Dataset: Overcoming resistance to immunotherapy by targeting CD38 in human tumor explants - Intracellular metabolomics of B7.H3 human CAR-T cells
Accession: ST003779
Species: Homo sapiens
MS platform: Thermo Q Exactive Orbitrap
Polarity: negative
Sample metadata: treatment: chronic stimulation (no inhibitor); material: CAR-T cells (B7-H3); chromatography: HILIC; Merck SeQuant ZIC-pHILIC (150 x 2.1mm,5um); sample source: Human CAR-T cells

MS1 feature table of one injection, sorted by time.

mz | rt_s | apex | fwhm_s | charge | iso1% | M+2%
463.131 | 481 | 1.9e5 | 17 | - | - | -
253.092 | 481 | 1.8e5 | 12 | - | - | -
380.048 | 481 | 1.4e5 | 24 | - | - | -
293.051 | 482 | 1.3e6 | 27 | 1 | 15 | -
194.905 | 482 | 1.1e6 | 13 | - | - | -
363.020 | 482 | 1.0e6 | 15 | 1 | 12 | -
371.986 | 482 | 7.5e5 | 29 | 1 | 15 | -
272.882 | 482 | 4.0e5 | 10 | - | - | -
116.928 | 482 | 3.4e5 | 6 | - | - | -
404.064 | 482 | 3.1e5 | 28 | - | - | -
485.112 | 482 | 2.3e5 | 12 | - | - | -
273.024 | 482 | 2.1e5 | 41 | - | - | -
167.970 | 482 | 2.1e5 | 29 | - | - | -
411.067 | 482 | 2.0e5 | 15 | - | - | -
405.066 | 482 | 2.0e5 | 25 | - | - | -
195.905 | 482 | 1.9e5 | 7 | - | - | -
585.011 | 482 | 1.5e5 | 22 | - | - | -
829.112 | 482 | 1.4e5 | 19 | - | - | -
183.077 | 483 | 9.0e5 | 20 | 1 | 13 | -
242.960 | 483 | 2.0e5 | 82 | - | - | -
370.990 | 483 | 1.9e5 | 31 | - | - | -
403.555 | 483 | 1.6e5 | 10 | - | - | -
123.056 | 485 | 1.0e6 | 12 | - | - | -
218.030 | 485 | 5.5e5 | 44 | - | - | -
164.056 | 485 | 5.0e5 | 15 | - | - | -
170.986 | 485 | 3.2e5 | 17 | - | - | -
121.040 | 485 | 2.8e5 | 20 | - | - | -
293.013 | 485 | 2.0e5 | 32 | - | - | -
126.998 | 485 | 1.8e5 | 16 | - | - | -
363.084 | 485 | 1.6e5 | 9 | - | - | -
319.067 | 486 | 4.0e5 | 21 | - | - | -
416.014 | 486 | 1.9e5 | 22 | - | - | -
364.069 | 486 | 1.5e5 | 13 | - | - | -
323.079 | 487 | 1.5e5 | 22 | - | - | -
487.001 | 488 | 5.2e5 | 28 | 1 | 24 | -
408.028 | 488 | 3.3e5 | 29 | - | - | -
504.079 | 488 | 2.0e5 | 22 | - | - | -
142.998 | 489 | 1.5e6 | 17 | - | - | -
243.050 | 489 | 8.0e5 | 25 | - | - | -
417.010 | 489 | 3.6e5 | 23 | - | - | -
386.033 | 489 | 3.3e5 | 15 | - | - | -
127.999 | 489 | 3.3e5 | 45 | - | - | -
350.077 | 489 | 3.0e5 | 9 | - | - | -
172.001 | 489 | 2.8e5 | 20 | - | - | -
375.056 | 489 | 2.5e5 | 17 | - | - | -
354.960 | 489 | 2.1e5 | 13 | - | - | -
331.047 | 490 | 1.4e6 | 28 | 1 | 16 | -
351.073 | 490 | 1.2e6 | 10 | 1 | 13 | -
336.073 | 490 | 9.7e5 | 10 | 1 | 13 | -
313.019 | 490 | 6.7e5 | 22 | 1 | 16 | -
389.073 | 490 | 4.4e5 | 25 | - | - | -
250.986 | 490 | 2.4e5 | 17 | - | - | -
294.040 | 490 | 1.4e5 | 15 | - | - | -
335.077 | 492 | 2.9e5 | 9 | - | - | -
107.036 | 492 | 2.8e5 | 12 | - | - | -
243.061 | 492 | 2.7e5 | 20 | - | - | -
458.040 | 492 | 2.3e5 | 10 | - | - | -
372.077 | 492 | 1.5e5 | 7 | - | - | -
201.040 | 493 | 9.0e5 | 34 | - | - | -
361.057 | 493 | 5.3e5 | 12 | - | - | -
422.952 | 493 | 3.2e5 | 13 | 1 | 27 | -
204.998 | 493 | 2.6e5 | 14 | - | - | -
76.970 | 494 | 1.4e6 | 83 | - | - | -
440.963 | 494 | 7.4e5 | 13 | 1 | 19 | -
320.062 | 494 | 7.0e5 | 14 | 1 | 18 | -
343.979 | 494 | 5.7e5 | 13 | - | - | -
376.049 | 494 | 5.2e5 | 12 | 1 | 33 | 38
273.061 | 494 | 2.9e5 | 16 | - | - | -
518.940 | 494 | 2.7e5 | 12 | - | - | -
407.083 | 494 | 2.7e5 | 9 | - | - | -
204.014 | 494 | 2.3e5 | 17 | - | - | -
439.966 | 494 | 2.2e5 | 10 | - | - | -
399.067 | 494 | 1.5e5 | 9 | - | - | -
318.063 | 494 | 1.5e5 | 13 | - | - | -
349.058 | 494 | 1.4e5 | 17 | - | - | -
116.983 | 495 | 7.3e5 | 23 | - | - | -
380.063 | 495 | 3.6e5 | 13 | - | - | -
164.038 | 495 | 2.7e5 | 9 | - | - | -
431.046 | 495 | 2.2e5 | 15 | - | - | -
197.957 | 495 | 1.8e5 | 76 | - | - | -
354.067 | 495 | 1.5e5 | 13 | - | - | -
355.051 | 496 | 1.0e6 | 14 | 1 | 15 | -
361.989 | 496 | 4.9e5 | 14 | - | - | -
362.041 | 496 | 4.7e5 | 14 | - | - | -
290.087 | 496 | 3.6e5 | 13 | - | - | -
433.078 | 496 | 3.0e5 | 14 | - | - | -
336.989 | 496 | 2.8e5 | 15 | - | - | -
356.109 | 496 | 2.6e5 | 16 | - | - | -
175.013 | 496 | 2.4e5 | 22 | - | - | -
100.988 | 496 | 2.0e5 | 20 | - | - | -
466.100 | 496 | 1.7e5 | 9 | - | - | -
164.980 | 496 | 1.4e5 | 16 | - | - | -
128.983 | 497 | 7.7e5 | 23 | - | - | -
170.052 | 497 | 6.6e5 | 9 | - | - | -
477.068 | 497 | 5.8e5 | 13 | - | - | -
428.094 | 497 | 4.9e5 | 24 | - | - | -
359.022 | 497 | 4.6e5 | 12 | - | - | -
353.035 | 497 | 2.6e5 | 14 | - | - | -
321.027 | 497 | 2.4e5 | 13 | - | - | -
309.045 | 497 | 2.1e5 | 8 | - | - | -
374.053 | 497 | 1.5e5 | 10 | - | - | -
344.030 | 499 | 6.8e5 | 12 | - | - | -
351.036 | 499 | 4.4e5 | 12 | - | - | -
413.019 | 499 | 2.0e5 | 12 | - | - | -
378.997 | 499 | 1.5e5 | 9 | - | - | -
373.069 | 500 | 1.4e6 | 7 | 1 | 16 | -
365.083 | 500 | 1.2e6 | 9 | 1 | 16 | -
353.089 | 500 | 7.7e5 | 9 | 1 | 17 | -
294.082 | 500 | 6.5e5 | 13 | - | - | -
372.072 | 500 | 3.9e5 | 7 | - | - | -
96.969 | 500 | 3.2e5 | 16 | - | - | -
163.019 | 500 | 3.0e5 | 7 | - | - | -
116.959 | 500 | 2.2e5 | 79 | - | - | -
272.943 | 500 | 1.6e5 | 6 | - | - | -
139.975 | 500 | 1.6e5 | 78 | - | - | -
304.035 | 500 | 1.5e5 | 9 | - | - | -
95.980 | 501 | 1.0e6 | 80 | - | - | -
334.056 | 501 | 3.4e5 | 14 | - | - | -
431.030 | 501 | 3.2e5 | 10 | - | - | -
176.056 | 501 | 2.1e5 | 7 | - | - | -
270.945 | 501 | 1.9e5 | 6 | - | - | -
319.047 | 501 | 1.8e5 | 12 | - | - | -
305.024 | 501 | 1.6e5 | 6 | - | - | -
447.105 | 501 | 1.6e5 | 12 | - | - | -
93.034 | 501 | 1.6e5 | 73 | - | - | -
181.071 | 502 | 1.4e6 | 12 | - | - | -
91.022 | 502 | 5.5e5 | 82 | - | - | -
345.074 | 502 | 3.7e5 | 9 | - | - | -
185.056 | 502 | 3.4e5 | 9 | - | - | -
219.050 | 502 | 2.7e5 | 9 | - | - | -
346.991 | 502 | 2.7e5 | 9 | - | - | -
185.009 | 502 | 2.4e5 | 8 | - | - | -
449.073 | 502 | 2.3e5 | 12 | - | - | -
78.919 | 502 | 1.6e5 | 7 | - | - | -
318.094 | 502 | 1.5e5 | 30 | - | - | -
96.977 | 503 | 7.1e5 | 80 | - | - | -
332.042 | 503 | 3.8e5 | 10 | - | - | -
293.068 | 504 | 1.0e6 | 16 | - | - | -
249.041 | 504 | 2.2e5 | 6 | - | - | -
165.096 | 504 | 2.1e5 | 7 | - | - | -
187.022 | 505 | 4.1e5 | 6 | - | - | -
80.965 | 505 | 3.0e5 | 18 | - | - | -
292.072 | 505 | 2.9e5 | 7 | - | - | -
353.069 | 505 | 2.5e5 | 7 | - | - | -
178.814 | 505 | 2.4e5 | 5 | - | - | -
101.004 | 505 | 2.1e5 | 5 | - | - | -
135.036 | 507 | 1.0e6 | 14 | - | - | -
212.056 | 507 | 1.0e6 | 16 | - | - | -
254.077 | 507 | 8.0e5 | 16 | - | - | -
134.988 | 507 | 7.3e5 | 12 | - | - | -
304.047 | 507 | 5.7e5 | 10 | - | - | -
157.011 | 507 | 5.2e5 | 9 | - | - | -
135.046 | 507 | 4.6e5 | 12 | - | - | -
227.067 | 507 | 2.7e5 | 12 | - | - | -
153.030 | 507 | 2.7e5 | 9 | - | - | -
96.985 | 507 | 2.5e5 | 32 | - | - | -
369.012 | 508 | 8.0e5 | 15 | - | - | -
343.033 | 508 | 7.1e5 | 7 | - | - | -
319.078 | 508 | 6.7e5 | 31 | - | - | -
337.017 | 508 | 4.3e5 | 8 | - | - | -
418.994 | 508 | 4.0e5 | 8 | - | - | -
537.067 | 508 | 3.2e5 | 6 | - | - | -
293.049 | 509 | 1.2e6 | 10 | - | - | -
165.048 | 509 | 9.2e5 | 12 | - | - | -
203.036 | 509 | 6.5e5 | 12 | - | - | -
194.996 | 509 | 3.6e5 | 10 | - | - | -
365.012 | 509 | 3.4e5 | 9 | - | - | -
535.051 | 509 | 3.2e5 | 9 | - | - | -
222.998 | 509 | 3.0e5 | 6 | - | - | -
163.030 | 510 | 1.1e6 | 16 | - | - | -
192.988 | 510 | 1.1e6 | 9 | - | - | -
220.983 | 510 | 8.9e5 | 12 | - | - | -
161.026 | 510 | 8.7e5 | 13 | - | - | -
163.080 | 510 | 4.3e5 | 15 | - | - | -
194.985 | 510 | 4.1e5 | 8 | - | - | -
301.077 | 510 | 4.1e5 | 8 | - | - | -
162.969 | 510 | 3.5e5 | 15 | - | - | -
163.002 | 510 | 2.8e5 | 14 | - | - | -
132.867 | 511 | 1.3e6 | 10 | - | - | -
164.836 | 511 | 5.3e5 | 9 | - | - | -
247.062 | 511 | 4.5e5 | 9 | - | - | -
135.012 | 511 | 3.6e5 | 13 | - | - | -
276.040 | 511 | 2.4e5 | 6 | - | - | -
386.089 | 512 | 1.2e6 | 6 | - | - | -
136.891 | 512 | 7.5e5 | 12 | - | - | -
247.026 | 512 | 7.1e5 | 9 | - | - | -
231.031 | 512 | 3.9e5 | 14 | - | - | -
382.029 | 512 | 3.7e5 | 7 | - | - | -
325.058 | 512 | 3.5e5 | 12 | - | - | -
76.763 | 512 | 3.4e5 | 10 | - | - | -
332.042 | 512 | 3.1e5 | 8 | - | - | -
80.916 | 512 | 2.1e5 | 18 | - | - | -
277.037 | 514 | 1.3e6 | 9 | - | - | -
414.084 | 514 | 1.0e6 | 6 | - | - | -
350.041 | 514 | 6.6e5 | 7 | - | - | -
290.056 | 514 | 5.9e5 | 8 | - | - | -
215.067 | 514 | 5.3e5 | 13 | - | - | -
413.037 | 514 | 5.1e5 | 13 | - | - | -
347.041 | 514 | 4.3e5 | 12 | - | - | -
203.019 | 514 | 3.6e5 | 9 | - | - | -
403.035 | 514 | 3.3e5 | 6 | - | - | -
449.074 | 514 | 3.2e5 | 6 | - | - | -
385.025 | 514 | 3.2e5 | 13 | - | - | -
101.004 | 514 | 2.7e5 | 7 | - | - | -
185.009 | 515 | 1.4e6 | 9 | - | - | -
323.042 | 515 | 1.3e6 | 8 | - | - | -
411.021 | 515 | 1.2e6 | 6 | - | - | -
345.026 | 515 | 1.1e6 | 6 | - | - | -
353.053 | 515 | 1.0e6 | 8 | - | - | -
343.051 | 515 | 9.7e5 | 7 | - | - | -
305.032 | 515 | 9.1e5 | 10 | - | - | -
383.026 | 515 | 8.5e5 | 7 | - | - | -
363.073 | 515 | 7.3e5 | 9 | - | - | -
134.865 | 515 | 6.2e5 | 14 | - | - | -
184.985 | 515 | 5.7e5 | 9 | - | - | -
322.046 | 515 | 5.1e5 | 14 | - | - | -
391.068 | 515 | 5.0e5 | 7 | - | - | -
381.047 | 515 | 4.9e5 | 9 | - | - | -
217.048 | 515 | 4.1e5 | 9 | - | - | -
112.987 | 515 | 3.8e5 | 7 | - | - | -
488.997 | 515 | 3.4e5 | 9 | - | - | -
319.047 | 515 | 3.2e5 | 6 | - | - | -
304.035 | 515 | 3.1e5 | 8 | - | - | -
141.030 | 515 | 2.4e5 | 7 | - | - | -
189.021 | 516 | 1.2e6 | 12 | - | - | -
281.050 | 516 | 1.1e6 | 8 | - | - | -
268.017 | 516 | 1.0e6 | 7 | - | - | -
259.045 | 516 | 9.6e5 | 10 | - | - | -
154.998 | 516 | 8.8e5 | 22 | - | - | -
208.985 | 516 | 8.6e5 | 8 | - | - | -
343.979 | 516 | 8.2e5 | 6 | - | - | -
213.051 | 516 | 8.0e5 | 7 | - | - | -
316.035 | 516 | 6.0e5 | 9 | - | - | -
124.988 | 516 | 5.6e5 | 8 | - | - | -
263.040 | 516 | 5.2e5 | 10 | - | - | -
333.026 | 516 | 4.8e5 | 9 | - | - | -
307.094 | 516 | 4.2e5 | 8 | - | - | -
241.035 | 516 | 2.6e5 | 28 | - | - | -
323.078 | 517 | 1.4e6 | 8 | - | - | -
156.030 | 517 | 1.3e6 | 8 | - | - | -
361.057 | 517 | 1.1e6 | 8 | - | - | -
276.931 | 517 | 8.3e5 | 18 | - | - | -
317.062 | 517 | 8.1e5 | 12 | - | - | -
227.067 | 517 | 7.4e5 | 8 | - | - | -
348.056 | 517 | 7.1e5 | 14 | - | - | -
350.077 | 517 | 6.9e5 | 5 | - | - | -
157.014 | 517 | 5.5e5 | 21 | - | - | -
318.063 | 517 | 5.4e5 | 7 | - | - | -
262.056 | 517 | 5.4e5 | 6 | - | - | -
329.922 | 517 | 5.3e5 | 18 | - | - | -
290.068 | 517 | 5.3e5 | 8 | - | - | -
170.046 | 517 | 5.1e5 | 8 | - | - | -
216.051 | 517 | 5.0e5 | 21 | - | - | -
270.797 | 517 | 4.9e5 | 9 | - | - | -
354.067 | 517 | 4.7e5 | 6 | - | - | -
288.040 | 517 | 4.2e5 | 6 | - | - | -
353.089 | 517 | 3.6e5 | 6 | - | - | -
330.051 | 517 | 3.2e5 | 7 | - | - | -
138.019 | 518 | 1.0e6 | 8 | - | - | -
258.920 | 518 | 9.1e5 | 21 | - | - | -
247.994 | 518 | 7.6e5 | 12 | - | - | -
268.800 | 518 | 5.9e5 | 9 | - | - | -
126.019 | 518 | 5.5e5 | 10 | - | - | -
346.991 | 518 | 4.9e5 | 8 | - | - | -
247.009 | 518 | 4.4e5 | 6 | - | - | -
150.886 | 518 | 4.3e5 | 8 | - | - | -
209.030 | 518 | 3.5e5 | 9 | - | - | -
248.054 | 518 | 3.1e5 | 20 | - | - | -
267.997 | 518 | 3.0e5 | 6 | - | - | -
91.740 | 518 | 2.9e5 | 23 | - | - | -
323.024 | 518 | 2.4e5 | 22 | - | - | -
265.056 | 518 | 2.1e5 | 15 | - | - | -
145.004 | 519 | 1.4e6 | 9 | - | - | -
226.012 | 519 | 1.4e6 | 13 | - | - | -
145.027 | 519 | 1.2e6 | 7 | - | - | -
145.002 | 519 | 1.1e6 | 10 | - | - | -
326.965 | 519 | 1.1e6 | 8 | - | - | -
333.062 | 519 | 9.1e5 | 10 | - | - | -
112.988 | 519 | 7.3e5 | 10 | - | - | -
164.056 | 519 | 6.6e5 | 16 | - | - | -
378.084 | 519 | 5.6e5 | 6 | - | - | -
172.025 | 519 | 5.5e5 | 20 | - | - | -
248.077 | 519 | 5.1e5 | 9 | - | - | -
158.993 | 519 | 5.0e5 | 12 | - | - | -
228.098 | 519 | 4.7e5 | 14 | - | - | -
216.031 | 519 | 4.5e5 | 6 | - | - | -
188.024 | 519 | 3.8e5 | 13 | - | - | -
171.012 | 519 | 3.4e5 | 22 | - | - | -
272.088 | 519 | 2.7e5 | 15 | - | - | -
378.048 | 519 | 2.6e5 | 10 | - | - | -
304.067 | 519 | 2.2e5 | 15 | - | - | -
279.071 | 520 | 1.1e6 | 10 | - | - | -
337.041 | 520 | 6.7e5 | 8 | - | - | -
220.054 | 520 | 6.5e5 | 22 | - | - | -
100.040 | 520 | 4.8e5 | 18 | - | - | -
326.063 | 520 | 4.5e5 | 23 | - | - | -
236.077 | 520 | 3.6e5 | 10 | - | - | -
185.056 | 520 | 3.1e5 | 13 | - | - | -
198.982 | 522 | 1.1e6 | 12 | - | - | -
162.012 | 522 | 9.2e5 | 7 | - | - | -
178.975 | 522 | 7.8e5 | 9 | - | - | -
83.014 | 522 | 7.0e5 | 12 | - | - | -
290.087 | 522 | 6.8e5 | 10 | - | - | -
356.038 | 522 | 6.6e5 | 13 | - | - | -
214.012 | 522 | 6.2e5 | 9 | - | - | -
264.982 | 522 | 5.8e5 | 13 | - | - | -
159.845 | 522 | 5.8e5 | 17 | - | - | -
83.025 | 522 | 5.4e5 | 24 | - | - | -
266.803 | 522 | 4.5e5 | 7 | - | - | -
331.918 | 522 | 4.4e5 | 20 | - | - | -
241.046 | 522 | 4.3e5 | 18 | - | - | -
225.028 | 522 | 4.1e5 | 13 | - | - | -
232.046 | 522 | 3.5e5 | 12 | - | - | -
99.970 | 522 | 1.7e5 | 16 | - | - | -
86.001 | 522 | 1.6e5 | 5 | - | - | -
217.082 | 523 | 1.3e6 | 13 | - | - | -
390.048 | 523 | 8.1e5 | 9 | - | - | -
371.986 | 523 | 7.3e5 | 9 | - | - | -
283.958 | 523 | 5.5e5 | 13 | - | - | -
293.012 | 523 | 5.3e5 | 8 | - | - | -
112.999 | 523 | 4.6e5 | 16 | - | - | -
248.987 | 523 | 3.6e5 | 8 | - | - | -
72.993 | 523 | 3.4e5 | 30 | - | - | -
274.056 | 523 | 2.8e5 | 21 | - | - | -
285.955 | 524 | 6.1e5 | 9 | - | - | -
282.992 | 524 | 4.3e5 | 12 | - | - | -
74.940 | 524 | 4.3e5 | 9 | - | - | -
86.024 | 524 | 3.2e5 | 10 | - | - | -
246.056 | 525 | 6.7e5 | 25 | - | - | -
233.923 | 525 | 5.2e5 | 8 | - | - | -
200.104 | 525 | 4.2e5 | 15 | - | - | -
110.899 | 525 | 3.5e5 | 21 | - | - | -
134.045 | 526 | 1.4e6 | 14 | - | - | -
72.943 | 526 | 1.1e6 | 12 | - | - | -
273.072 | 526 | 1.0e6 | 18 | - | - | -
70.946 | 526 | 7.6e5 | 12 | - | - | -
128.892 | 526 | 7.6e5 | 14 | - | - | -
140.975 | 526 | 5.6e5 | 9 | - | - | -
838.009 | 526 | 4.5e5 | 8 | - | - | -
311.911 | 526 | 4.0e5 | 15 | - | - | -
336.898 | 526 | 3.5e5 | 14 | - | - | -
371.974 | 526 | 3.4e5 | 7 | - | - | -
102.019 | 526 | 3.1e5 | 21 | - | - | -
159.029 | 527 | 6.5e5 | 24 | - | - | -
364.889 | 527 | 5.1e5 | 8 | - | - | -
183.006 | 527 | 4.3e5 | 11 | - | - | -
131.035 | 527 | 4.1e5 | 15 | - | - | -
392.035 | 527 | 4.0e5 | 5 | - | - | -
132.886 | 527 | 3.1e5 | 7 | - | - | -
366.886 | 527 | 2.6e5 | 6 | - | - | -
289.908 | 527 | 2.3e5 | 5 | - | - | -
270.898 | 527 | 2.3e5 | 5 | - | - | -
450.947 | 527 | 1.9e5 | 5 | - | - | -
312.907 | 528 | 1.1e6 | 18 | - | - | -
197.957 | 528 | 1.1e6 | 11 | - | - | -
201.046 | 528 | 8.5e5 | 16 | - | - | -
130.889 | 528 | 7.0e5 | 15 | - | - | -
268.900 | 528 | 5.9e5 | 8 | - | - | -
254.938 | 528 | 5.6e5 | 10 | - | - | -
161.842 | 528 | 4.6e5 | 16 | - | - | -
241.029 | 528 | 4.3e5 | 6 | - | - | -
199.953 | 528 | 4.2e5 | 14 | - | - | -
251.945 | 528 | 3.9e5 | 15 | - | - | -
142.972 | 528 | 3.6e5 | 9 | - | - | -
244.083 | 528 | 3.3e5 | 10 | - | - | -
344.098 | 528 | 3.0e5 | 6 | - | - | -
236.927 | 528 | 2.6e5 | 5 | - | - | -
234.921 | 528 | 2.2e5 | 6 | - | - | -
209.934 | 530 | 1.1e6 | 11 | - | - | -
84.009 | 530 | 1.1e6 | 23 | - | - | -
164.839 | 530 | 9.5e5 | 6 | - | - | -
372.970 | 530 | 7.2e5 | 11 | - | - | -
332.915 | 530 | 6.4e5 | 20 | - | - | -
267.045 | 530 | 5.1e5 | 16 | - | - | -
244.022 | 530 | 4.9e5 | 9 | - | - | -
234.930 | 530 | 4.4e5 | 14 | - | - | -
108.902 | 530 | 3.8e5 | 22 | - | - | -
116.035 | 530 | 3.6e5 | 18 | - | - | -
253.941 | 530 | 3.6e5 | 13 | - | - | -
74.024 | 530 | 3.1e5 | 17 | - | - | -
250.006 | 530 | 2.8e5 | 7 | - | - | -
313.032 | 530 | 2.8e5 | 8 | - | - | -
293.098 | 530 | 2.2e5 | 6 | - | - | -
360.010 | 530 | 2.0e5 | 6 | - | - | -
385.088 | 530 | 1.7e5 | 8 | - | - | -
162.842 | 531 | 1.4e6 | 5 | - | - | -
285.025 | 531 | 1.4e6 | 18 | - | - | -
294.993 | 531 | 1.4e6 | 9 | - | - | -
251.003 | 531 | 1.1e6 | 9 | - | - | -
361.006 | 531 | 9.0e5 | 13 | - | - | -
234.061 | 531 | 8.5e5 | 15 | - | - | -
243.061 | 531 | 7.2e5 | 9 | - | - | -
352.027 | 531 | 6.2e5 | 8 | - | - | -
314.905 | 531 | 6.1e5 | 17 | - | - | -
318.009 | 531 | 5.9e5 | 11 | - | - | -
88.988 | 531 | 5.7e5 | 13 | - | - | -
162.040 | 531 | 5.5e5 | 9 | - | - | -
130.062 | 531 | 5.4e5 | 5 | - | - | -
162.076 | 531 | 5.1e5 | 7 | - | - | -
230.066 | 531 | 5.0e5 | 22 | - | - | -
